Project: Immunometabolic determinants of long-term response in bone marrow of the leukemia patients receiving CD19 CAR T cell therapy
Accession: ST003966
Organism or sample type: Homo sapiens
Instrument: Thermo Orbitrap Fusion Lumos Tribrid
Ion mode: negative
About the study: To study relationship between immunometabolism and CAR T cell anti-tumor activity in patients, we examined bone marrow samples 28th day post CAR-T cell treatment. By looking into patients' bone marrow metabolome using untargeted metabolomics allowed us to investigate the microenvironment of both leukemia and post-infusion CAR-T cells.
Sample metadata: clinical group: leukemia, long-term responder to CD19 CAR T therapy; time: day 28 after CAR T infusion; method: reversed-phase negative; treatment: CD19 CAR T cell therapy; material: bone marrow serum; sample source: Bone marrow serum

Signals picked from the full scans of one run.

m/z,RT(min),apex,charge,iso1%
497.142,5.76,6.0e5,1,26
741.177,5.76,5.5e5,1,43
329.026,5.76,5.5e5,1,19
507.096,5.76,5.4e5,1,23
349.012,5.76,5.4e5,1,14
355.025,5.76,5.4e5,-,-
671.196,5.76,5.3e5,-,-
672.195,5.76,5.2e5,-,-
145.051,5.76,5.1e5,-,-
356.025,5.76,5.0e5,-,-
506.089,5.76,5.0e5,-,-
225.064,5.76,5.0e5,1,11
469.100,5.76,4.8e5,-,-
514.110,5.76,4.8e5,-,-
513.110,5.76,4.5e5,-,-
231.087,5.76,4.5e5,1,12
487.112,5.76,4.1e5,1,35
339.057,5.76,3.7e5,1,14
964.326,5.76,3.6e5,1,48
523.141,5.76,3.6e5,1,29
497.068,5.76,3.6e5,-,-
204.080,5.76,3.5e5,-,-
445.128,5.76,3.5e5,-,-
664.175,5.76,3.3e5,-,-
492.650,5.76,3.2e5,2,45
505.076,5.76,3.1e5,-,-
667.184,5.76,3.0e5,-,-
633.232,5.76,3.0e5,-,-
614.669,5.76,2.9e5,2,62
394.010,5.76,2.8e5,-,-
603.678,5.76,2.7e5,-,-
565.088,5.76,2.6e5,-,-
117.929,5.76,2.6e5,-,-
311.015,5.76,2.4e5,-,-
700.151,5.76,2.2e5,-,-
159.093,5.76,2.2e5,-,-
131.035,5.76,2.1e5,-,-
731.148,5.76,2.0e5,-,-
599.170,5.76,2.0e5,-,-
475.147,5.76,1.9e5,-,-
